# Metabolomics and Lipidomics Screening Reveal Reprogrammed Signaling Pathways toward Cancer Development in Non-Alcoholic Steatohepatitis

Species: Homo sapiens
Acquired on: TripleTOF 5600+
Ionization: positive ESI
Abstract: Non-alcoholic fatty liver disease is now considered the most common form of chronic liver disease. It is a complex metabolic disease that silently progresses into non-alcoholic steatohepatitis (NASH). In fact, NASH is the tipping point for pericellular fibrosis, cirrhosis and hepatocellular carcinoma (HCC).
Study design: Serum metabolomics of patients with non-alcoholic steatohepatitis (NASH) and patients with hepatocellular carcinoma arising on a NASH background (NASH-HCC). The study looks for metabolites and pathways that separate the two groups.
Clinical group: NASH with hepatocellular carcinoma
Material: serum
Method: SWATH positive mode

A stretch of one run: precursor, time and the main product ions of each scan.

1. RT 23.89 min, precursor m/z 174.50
mz <- c(68.049, 70.069, 73.066, 120.086, 133.095, 149.026, 152.149, 158.154, 159.160, 163.118)
intensity <- c(9, 7, 11, 6, 34, 20, 7, 100, 24, 14)

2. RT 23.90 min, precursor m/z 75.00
mz <- c(60.042, 63.996, 69.041, 70.063, 72.046, 72.079)
intensity <- c(100, 4, 33, 9, 9, 5)

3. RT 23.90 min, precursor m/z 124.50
mz <- c(59.051, 72.081, 73.062, 80.048, 100.080, 103.055, 108.077, 109.091, 122.065, 122.099)
intensity <- c(32, 36, 54, 27, 48, 24, 54, 25, 20, 100)

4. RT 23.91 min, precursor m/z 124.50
mz <- c(59.051, 65.038, 72.080, 73.065, 92.050, 93.062, 106.068, 107.072, 108.081, 122.095)
intensity <- c(26, 41, 26, 46, 30, 52, 70, 61, 100, 78)

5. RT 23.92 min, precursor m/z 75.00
mz <- c(51.023, 53.039, 59.059, 60.045, 70.066, 72.044, 72.078)
intensity <- c(4, 8, 25, 100, 14, 9, 21)

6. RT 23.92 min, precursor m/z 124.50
mz <- c(60.044, 73.065, 92.048, 106.065, 107.077, 108.082, 109.079, 115.056, 121.086, 122.097)
intensity <- c(47, 72, 46, 49, 62, 100, 42, 34, 44, 44)

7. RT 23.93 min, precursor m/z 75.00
mz <- c(59.049, 59.060, 60.045, 61.043, 69.047, 70.065, 72.044, 72.079)
intensity <- c(27, 27, 100, 3, 3, 10, 10, 10)

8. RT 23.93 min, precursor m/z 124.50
mz <- c(51.024, 65.036, 72.082, 73.063, 77.037, 107.074, 108.079, 109.070, 114.085, 122.097)
intensity <- c(32, 22, 23, 47, 36, 19, 100, 19, 34, 66)

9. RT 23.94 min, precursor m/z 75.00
mz <- c(53.036, 60.043, 61.035, 70.062)
intensity <- c(11, 100, 12, 4)

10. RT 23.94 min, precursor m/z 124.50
mz <- c(57.064, 67.057, 72.080, 73.062, 93.057, 100.073, 103.053, 108.081, 120.074, 122.098)
intensity <- c(49, 63, 55, 56, 63, 65, 66, 81, 85, 100)

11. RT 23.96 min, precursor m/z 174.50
mz <- c(59.050, 69.075, 83.085, 95.091, 135.099, 149.026, 150.033, 152.144, 158.158, 159.161)
intensity <- c(5, 16, 6, 6, 22, 23, 15, 16, 100, 8)

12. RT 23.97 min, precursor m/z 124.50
mz <- c(58.029, 72.080, 77.039, 93.056, 106.063, 108.078, 109.013, 111.050, 114.092, 122.095)
intensity <- c(8, 15, 12, 16, 10, 28, 17, 11, 12, 100)
